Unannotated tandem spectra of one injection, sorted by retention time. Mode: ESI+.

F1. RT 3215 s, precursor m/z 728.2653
#mz	rel. int.
355.1128	5
371.0616	12
445.1987	12
487.2352	42
488.3248	11
545.4835	12
547.6680	7
607.5039	8
608.5314	5
629.5548	100
630.5574	68
668.5471	15
669.5095	81

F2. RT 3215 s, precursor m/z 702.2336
#mz	rel. int.
184.0175	11
207.1712	6
223.0918	19
225.1147	10
266.9571	4
281.0690	7
297.1189	6
355.1019	29
356.1958	16
357.0704	31
371.0584	68
372.1009	48
373.1265	70
429.0363	7
430.1661	9
431.1397	18
445.1183	35
446.0878	37
447.1209	100
505.2149	5
519.0718	8
520.1821	6
521.1947	19
643.5549	6
683.7090	10
684.6642	12
685.6397	11

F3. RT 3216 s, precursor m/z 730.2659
#mz	rel. int.
184.0341	45
266.2544	100
267.1182	4
268.2789	9
420.3140	5
631.5729	7
670.5098	19
671.5220	5
712.5631	5

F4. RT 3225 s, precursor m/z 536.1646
#mz	rel. int.
147.0659	6
149.0451	73
167.0557	15
221.0848	15
223.0639	9
225.0433	10
239.0954	6
281.0517	83
299.0623	100
326.9664	12
341.0186	10
344.9770	38
359.0294	13
415.0375	15

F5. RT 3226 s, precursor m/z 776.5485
#mz	rel. int.
385.3109	17
386.3214	33
387.3182	22
390.3369	68
391.3065	100
392.2793	51
605.6154	14
757.6276	6
758.5906	32

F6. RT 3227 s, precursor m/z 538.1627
#mz	rel. int.
147.0655	8
149.0450	92
150.0439	12
151.0417	25
167.0556	18
169.0516	6
221.0842	16
223.0648	13
225.0573	6
239.0951	7
281.0515	72
282.0517	31
283.0486	78
299.0620	79
300.0625	39
301.0591	100
328.9641	7
341.0176	6
342.0173	4
343.0157	12
344.9763	14
345.9772	8
346.9744	30
359.0288	7
360.0299	6
361.0262	20
415.0366	12
416.0375	13
417.0354	79
505.1099	4

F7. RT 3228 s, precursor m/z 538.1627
#mz	rel. int.
281.0270	9
281.9977	5
282.9855	12
505.1143	35
521.0917	100

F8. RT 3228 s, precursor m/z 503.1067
#mz	rel. int.
147.0656	8
149.0449	100
167.0555	21
221.0843	19
239.0948	8
264.2690	6
281.0513	61
299.0620	73
326.9659	14
341.0181	16
344.9765	42
359.0287	20
415.0368	40

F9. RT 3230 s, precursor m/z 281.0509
#mz	rel. int.
105.1072	5
123.1587	9
136.9670	8
155.1359	13
167.0421	5
169.1318	6
179.2263	12
193.1234	4
197.2066	6
203.1547	13
207.0846	14
217.1403	4
221.0977	41
223.2369	15
225.1713	7
235.1997	17
238.0783	9
238.9969	4
245.3033	18
253.2288	10
262.2573	7
263.2054	100
264.2077	4
265.0548	7

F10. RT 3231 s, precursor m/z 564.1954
#mz	rel. int.
184.0901	9
251.1931	23
252.2898	7
253.2983	6
293.3168	7
307.2148	7
309.2801	7
341.0512	8
342.1093	37
346.2274	14
391.4480	5
401.0292	14
402.4397	12
423.3668	21
424.2426	9
434.4071	9
445.1252	66
446.0719	5
459.3487	6
465.3112	10
467.3837	8
475.1064	16
476.2003	75
483.3205	8
487.1498	12
501.3769	10
503.2381	9
504.5254	19
505.5300	9
506.5637	6
519.2407	84
520.5714	7
528.5272	11
545.5843	64
546.5682	100
547.5434	66

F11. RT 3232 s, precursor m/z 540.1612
#mz	rel. int.
147.0656	4
149.0449	65
150.0437	15
151.0417	51
167.0554	13
169.0518	7
221.0850	6
223.0787	11
225.0597	10
241.0922	5
281.0516	26
282.0519	22
283.0484	78
284.0493	26
285.0461	29
299.0618	26
300.0628	27
301.0590	100
302.0596	36
303.0563	41
328.9629	6
330.9606	4
343.0152	9
344.0163	5
345.0121	8
346.9744	21
347.9742	11
348.9715	21
361.0263	11
362.0265	8
363.0251	11
417.0346	22
418.0343	18
419.0327	65
507.1037	5

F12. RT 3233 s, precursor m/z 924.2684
#mz	rel. int.
250.9629	10
280.9697	10
342.0178	8
345.4238	10
355.2156	30
371.2103	25
408.3903	15
428.1222	12
429.0392	90
503.0898	15
504.5455	12
506.4571	7
519.1073	16
534.2129	14
550.4409	9
552.4866	14
593.3651	8
608.3219	24
642.6933	15
653.7311	8
663.0947	9
717.2803	11
783.6031	8
791.7637	8
805.6584	18
815.9557	10
842.7858	13
864.6512	69
866.7692	18
870.6810	7
880.7623	9
888.7384	62
889.4124	100
895.8866	10
905.7614	32
906.6768	71

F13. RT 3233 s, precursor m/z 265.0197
#mz	rel. int.
125.1677	4
131.0003	8
151.0253	7
167.0241	10
181.0632	9
183.0923	9
189.1935	12
191.2362	5
195.1291	12
205.1100	11
206.0959	10
208.0179	5
209.1496	15
219.2257	18
221.0616	18
223.0951	28
229.1752	23
229.9213	15
237.0287	5
247.1780	100
248.2068	12
249.0915	10
255.0549	10

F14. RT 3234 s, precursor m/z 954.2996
#mz	rel. int.
268.9396	12
297.1532	18
341.1084	14
354.9992	98
356.0292	35
356.8790	12
371.2236	31
372.1799	27
373.0233	14
429.2048	100
430.1845	36
431.1443	32
445.1373	24
504.0677	27
511.2926	23
520.2832	23
521.3729	19
534.8179	17
578.3687	12
622.5197	11
629.5121	13
630.7827	17
651.2255	22
668.9797	11
679.5654	11
690.6392	17
697.2281	20
726.6292	24
730.1624	18
769.8145	19
792.5856	32
814.3860	23
834.3014	23
875.1443	11
891.1903	86
935.8491	30

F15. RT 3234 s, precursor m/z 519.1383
#mz	rel. int.
147.0659	5
149.0449	82
167.0555	17
221.0842	11
223.0635	5
225.0429	14
239.0964	5
281.0512	76
283.0305	6
299.0619	100
326.9663	10
341.0181	5
344.9762	38
359.0285	11

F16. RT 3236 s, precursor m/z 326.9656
#mz	rel. int.
98.9843	2
296.9159	1
311.9406	2
326.9655	100

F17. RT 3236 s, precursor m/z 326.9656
#mz	rel. int.
174.9237	15
250.9876	100
285.1010	5
308.2182	7

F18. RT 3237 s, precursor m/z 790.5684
#mz	rel. int.
183.9805	69
550.3805	10
605.5867	100
648.8164	4
649.5842	55
730.5460	10
731.5486	10
732.6708	6

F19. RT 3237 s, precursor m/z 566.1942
#mz	rel. int.
148.9187	5
176.9851	12
184.0765	7
223.0676	9
226.1384	5
251.1641	5
278.0802	5
283.1835	6
311.0189	100
312.2198	9
317.0574	7
322.0649	4
325.0374	4
349.1089	5
364.3139	5
378.0813	5
395.0992	4
459.1858	7
468.4372	6
488.1940	4
490.3517	5
503.3571	23
507.4089	11
510.5606	11
521.1494	59
522.4065	8
547.8183	18
548.5408	20
549.2604	5
550.0455	5
557.6060	10

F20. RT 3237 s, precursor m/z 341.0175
#mz	rel. int.
267.2568	10
281.3166	13
285.3035	12
299.2115	8
305.2044	5
322.3165	13
323.1424	19
325.0464	100
326.0124	45

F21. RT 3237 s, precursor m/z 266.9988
#mz	rel. int.
93.0023	5
99.1030	7
118.0965	6
121.1338	10
123.1438	19
125.1285	13
127.1494	6
139.0591	17
143.0399	4
151.1342	12
155.0445	5
159.1051	9
164.1073	5
169.8027	6
175.1687	8
179.1859	10
185.1302	5
197.1099	22
211.1932	23
221.2400	11
225.1034	28
231.2246	30
240.2238	7
249.3103	100
250.1758	8

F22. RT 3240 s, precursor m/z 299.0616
#mz	rel. int.
100.0764	9
125.1538	6
129.0927	9
149.1367	8
155.0968	20
163.1945	11
164.1485	10
165.1208	12
167.0776	9
177.0651	7
197.1701	10
199.0674	32
203.1750	10
209.1100	10
225.1901	17
235.1856	5
239.1737	22
241.0792	7
253.2253	8
254.2319	16
257.1440	18
263.2867	15
267.1381	6
281.1359	100
283.1136	39

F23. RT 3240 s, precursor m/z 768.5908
#mz	rel. int.
184.0033	100
184.9984	13
527.3668	4
585.5148	11
627.5696	28
709.4929	63

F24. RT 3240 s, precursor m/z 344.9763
#mz	rel. int.
111.1436	12
153.1167	8
171.1264	5
172.0998	4
184.2014	8
198.0832	7
240.2950	10
256.2732	15
257.3190	8
270.9781	15
275.2225	8
281.2075	13
282.2227	4
284.2308	14
287.0724	5
298.3730	8
299.1331	14
300.1520	21
301.2708	12
303.1297	100
309.0310	5
317.2802	15
326.2097	14
327.2851	40
328.1695	24
328.8635	6
329.8053	5

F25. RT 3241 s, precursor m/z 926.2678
#mz	rel. int.
189.1991	8
299.1741	5
371.2751	9
430.5275	27
431.1560	20
447.0945	6
462.2454	11
478.4582	33
552.4537	12
579.2400	8
584.3239	4
596.6388	7
602.5190	12
610.5073	6
623.4763	10
644.5621	5
653.1717	6
665.6805	5
666.5972	7
669.5070	17
719.2754	9
737.7618	6
754.8440	4
780.6145	12
785.3613	13
797.0422	8
830.6121	17
844.6954	17
850.8594	6
863.1428	13
866.7937	5
867.5488	31
870.5266	6
889.2328	5
891.2490	100
908.7349	9

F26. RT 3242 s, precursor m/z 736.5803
#mz	rel. int.
184.0256	100
185.0096	28
186.0444	11

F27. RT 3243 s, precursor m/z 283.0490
#mz	rel. int.
115.0996	6
123.0725	10
143.1061	5
185.1019	7
236.1561	4
237.2304	9
239.2373	6
247.2963	12
255.1316	7
264.2952	10
265.2652	100
267.0633	29

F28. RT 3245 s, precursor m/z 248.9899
#mz	rel. int.
119.0897	7
129.0621	8
151.0245	7
161.0919	16
163.1206	11
173.0600	9
181.2096	12
189.1312	31
191.1317	10
205.1306	18
206.9111	39
207.9529	15
213.1855	16
221.2537	13
230.1246	9
231.1792	100
237.9432	8
239.9432	12
246.0717	4

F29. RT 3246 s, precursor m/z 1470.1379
#mz	rel. int.
734.6399	57
735.6255	100
736.6118	55
748.6392	7
749.6484	14
750.6360	9
918.7426	8
919.6974	4
1411.1718	6

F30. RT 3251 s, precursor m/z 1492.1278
#mz	rel. int.
734.5933	80
748.6267	14
756.6185	11
757.6300	20
758.5863	100
772.6240	14
917.6296	6
941.7603	6
1433.1431	5

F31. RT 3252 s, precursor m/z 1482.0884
#mz	rel. int.
717.6017	5
730.7639	7
734.6125	49
735.7460	93
736.7052	62
737.6802	32
746.6697	50
747.6132	70
748.7229	100
749.6195	81
750.6248	27
751.6788	10
760.7609	10
761.6893	13
762.5575	28
763.5427	17
766.4714	6
767.6348	5
820.8423	6
917.7994	9
918.7360	8
919.7856	7
920.8236	5
931.7511	11
932.7848	13
1115.6404	14
1424.1584	22

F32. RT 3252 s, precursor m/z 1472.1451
#mz	rel. int.
124.9998	4
184.0733	100
185.0770	21
186.0777	11

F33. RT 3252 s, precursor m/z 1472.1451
#mz	rel. int.
734.6667	28
735.6295	78
736.6339	100
737.6132	74
738.5985	29
749.6422	11
750.6259	15
751.6344	11
752.6577	5
919.6990	6
920.7651	9
1412.9893	8

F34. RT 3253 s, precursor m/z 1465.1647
#mz	rel. int.
731.6919	59
734.6353	72
748.6628	10
917.6689	100

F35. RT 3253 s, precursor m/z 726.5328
#mz	rel. int.
361.2549	17
362.2336	32
363.2891	24
364.2291	67
365.2144	100
366.2199	52
708.5646	46

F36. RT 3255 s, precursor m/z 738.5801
#mz	rel. int.
125.0001	4
184.0735	100
185.0772	45
186.0779	49
187.0813	11

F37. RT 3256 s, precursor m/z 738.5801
#mz	rel. int.
183.9783	100
184.9741	49
185.9964	58
186.9871	18
679.4570	15

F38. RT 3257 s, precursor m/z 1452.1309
#mz	rel. int.
716.6472	4
717.7849	11
718.6119	100
719.2751	4
732.6371	12
734.6135	65
735.6633	7
736.7076	4
748.7581	13
901.7029	4
917.7612	10
1393.2032	7

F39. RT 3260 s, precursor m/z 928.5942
#mz	rel. int.
264.2070	21
267.1669	19
302.1553	37
344.1947	18
478.2539	19
543.6812	13
562.3756	21
586.5109	63
594.7605	15
604.7253	13
641.6417	14
670.4241	16
684.8611	52
722.8134	35
726.6388	18
733.6528	13
734.6238	47
745.6565	23
746.8798	21
759.6294	45
761.6486	13
781.7360	25
784.6508	16
788.1494	16
789.6517	21
815.5581	27
839.2535	35
852.8246	30
869.4609	70
870.9855	13
884.9811	18
892.2123	32
893.4615	57
896.9077	29
910.8660	100
911.7726	22

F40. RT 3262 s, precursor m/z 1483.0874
#mz	rel. int.
718.6163	5
734.5839	71
735.7302	79
736.6544	11
737.6866	8
738.9250	4
748.5782	23
749.6176	50
750.6184	100
751.6010	80
762.7633	6
764.7454	10
765.6972	12
769.7640	5
917.7638	11
918.6727	7
1426.2898	11

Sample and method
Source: Mus musculus
Mass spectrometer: LTQ Orbitrap Velos Pro
Time: 4 days
Material: lung
Method: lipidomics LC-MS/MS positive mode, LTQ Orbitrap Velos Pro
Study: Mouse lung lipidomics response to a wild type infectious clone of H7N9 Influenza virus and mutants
